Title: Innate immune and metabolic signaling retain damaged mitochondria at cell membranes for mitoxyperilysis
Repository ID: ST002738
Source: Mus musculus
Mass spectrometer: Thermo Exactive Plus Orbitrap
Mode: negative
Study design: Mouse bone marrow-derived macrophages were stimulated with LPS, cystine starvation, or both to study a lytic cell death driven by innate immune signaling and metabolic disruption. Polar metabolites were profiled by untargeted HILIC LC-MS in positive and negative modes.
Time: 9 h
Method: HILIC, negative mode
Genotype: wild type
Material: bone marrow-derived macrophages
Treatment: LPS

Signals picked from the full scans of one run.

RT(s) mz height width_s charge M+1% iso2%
728 302.0093 2.5e5 19 - - -
728 145.0507 1.9e5 14 - - -
728 194.0459 1.9e5 21 - - -
728 302.1237 1.9e5 19 - - -
728 417.1468 1.6e5 9 - - -
728 89.0151 1.3e5 14 - - -
730 415.1502 3.9e5 14 - - -
730 315.1298 1.3e5 16 - - -
730 215.0099 1.2e5 79 - - -
730 241.0306 7.1e4 21 - - -
733 61.9878 8.4e5 79 - - -
733 324.0852 5.0e5 23 - - -
733 204.0699 4.2e5 21 - - -
733 398.0773 3.6e5 19 - - -
733 329.0855 2.7e5 21 - - -
733 263.0591 2.3e5 19 - - -
733 161.0456 1.8e5 33 - - -
733 148.9911 1.7e5 24 - - -
733 89.0332 1.3e5 21 - - -
733 240.0466 1.2e5 23 - - -
733 267.0867 1.1e5 12 - - -
733 341.0370 9.5e4 12 - - -
733 89.0460 6.0e4 14 - - -
733 215.0925 4.6e4 37 - - -
733 476.0541 4.1e4 21 - - -
735 94.9808 7.3e5 33 - - -
735 470.0982 6.8e5 14 - - -
735 356.1212 5.3e5 19 - - -
735 134.8661 5.3e5 45 - - -
735 363.1105 4.6e5 23 - - -
735 283.0516 3.7e5 23 - - -
735 222.0119 3.5e5 19 1 26 -
735 135.0442 2.9e5 21 - - -
735 362.0776 2.3e5 21 - - -
735 162.0231 2.3e5 14 - - -
735 185.0223 2.2e5 21 - - -
735 203.0496 2.1e5 16 - - -
735 426.0187 1.9e5 16 - - -
735 259.1297 1.8e5 9 - - -
735 173.0044 1.8e5 14 - - -
